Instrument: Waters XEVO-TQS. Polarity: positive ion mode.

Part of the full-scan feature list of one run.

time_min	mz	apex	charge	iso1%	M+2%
6.64	55.616	1.8e7	-	-	-
6.64	660.457	1.8e7	-	-	-
6.64	56.321	1.7e7	-	-	-
6.64	660.521	1.7e7	-	-	-
6.64	660.329	1.4e7	-	-	-
6.64	60.164	1.4e7	-	-	-
6.64	59.651	1.4e7	-	-	-
6.64	364.468	1.3e7	-	-	-
6.64	82.900	1.3e7	-	-	-
6.64	82.772	1.1e7	-	-	-
6.64	660.905	1.0e7	-	-	-
6.64	661.033	1.0e7	-	-	-
6.68	363.379	7.1e7	-	-	-
6.68	363.444	6.9e7	-	-	-
6.68	58.947	5.5e7	-	-	-
6.68	363.508	5.4e7	-	-	-
6.68	358.257	5.2e7	-	-	-
6.68	58.819	4.9e7	-	-	-
6.68	59.075	4.8e7	-	-	-
6.68	59.331	4.1e7	-	-	-
6.68	363.572	3.6e7	-	-	-
6.68	58.627	3.5e7	-	-	-
6.68	358.193	3.4e7	-	-	-
6.68	358.129	2.2e7	-	-	-
6.68	363.764	1.9e7	-	-	-
6.68	660.585	1.8e7	-	-	-
6.68	364.340	1.2e7	-	-	-
6.68	357.937	1.1e7	-	-	-
6.68	227.310	9.9e6	-	-	-
6.71	59.139	4.4e7	-	-	-
6.71	59.267	4.1e7	-	-	-
6.71	58.691	3.9e7	-	-	-
6.71	364.404	1.3e7	-	-	-
6.71	364.276	1.1e7	-	-	-
6.71	59.587	1.0e7	-	-	-
6.71	278.922	7.7e6	-	-	-
6.75	58.883	4.7e7	-	-	-
6.75	59.395	2.5e7	-	-	-
6.75	364.212	1.2e7	-	-	-
6.78	147.390	2.2e7	-	-	-
6.78	146.430	1.9e7	-	-	-
6.78	227.182	9.1e6	-	-	-
6.81	279.050	9.5e6	-	-	-
6.81	769.613	9.4e6	-	-	-
6.81	268.997	8.3e6	-	-	-
6.81	227.246	8.1e6	-	-	-
6.85	768.076	1.5e7	-	-	-
6.85	768.780	1.3e7	-	-	-
6.85	700.214	9.7e6	-	-	-
6.85	227.054	9.6e6	-	-	-
6.85	700.534	8.5e6	-	-	-
6.85	700.022	7.8e6	-	-	-
6.85	700.086	7.7e6	-	-	-
6.88	768.396	2.4e7	-	-	-
6.88	768.332	2.3e7	-	-	-
6.88	768.268	2.3e7	-	-	-
6.88	768.524	2.2e7	-	-	-
6.88	768.204	2.2e7	-	-	-
6.88	768.652	2.2e7	-	-	-
6.88	768.140	2.0e7	-	-	-
6.88	769.165	1.4e7	-	-	-
6.88	769.229	1.4e7	-	-	-
6.88	769.101	1.3e7	-	-	-
6.88	813.531	1.2e7	-	-	-
6.92	786.002	3.2e7	-	-	-
6.98	543.615	9.6e7	-	-	-
6.98	499.950	9.6e7	-	-	-
6.98	543.679	9.4e7	-	-	-
6.98	543.871	9.4e7	-	-	-
6.98	565.447	9.3e7	-	-	-
6.98	543.743	9.2e7	-	-	-
6.98	543.935	9.1e7	-	-	-
6.98	521.014	9.0e7	-	-	-
6.98	543.807	9.0e7	-	-	-
6.98	499.118	8.8e7	-	-	-
6.98	565.383	8.7e7	-	-	-
6.98	543.167	7.3e7	-	-	-
6.98	543.103	6.6e7	-	-	-
6.98	542.975	6.4e7	-	-	-
7.02	673.581	9.5e7	-	-	-
7.02	717.820	9.5e7	-	-	-
7.02	762.314	9.4e7	-	-	-
7.02	762.250	9.3e7	-	-	-
7.02	718.140	9.2e7	-	-	-
7.02	673.709	8.9e7	-	-	-
7.02	718.204	7.7e7	-	-	-
7.02	671.789	7.2e7	-	-	-
7.05	673.645	9.6e7	-	-	-
7.05	629.214	9.5e7	-	-	-
7.05	629.278	9.1e7	-	-	-
7.05	585.038	9.1e7	-	-	-
7.05	629.342	7.8e7	-	-	-
7.05	673.965	7.7e7	-	-	-
7.05	540.286	7.6e7	-	-	-
7.05	673.901	7.6e7	-	-	-
7.05	627.805	7.4e7	-	-	-
7.05	583.822	7.1e7	-	-	-
7.05	673.773	7.0e7	-	-	-
7.05	629.406	6.7e7	-	-	-
7.05	145.469	4.0e7	-	-	-
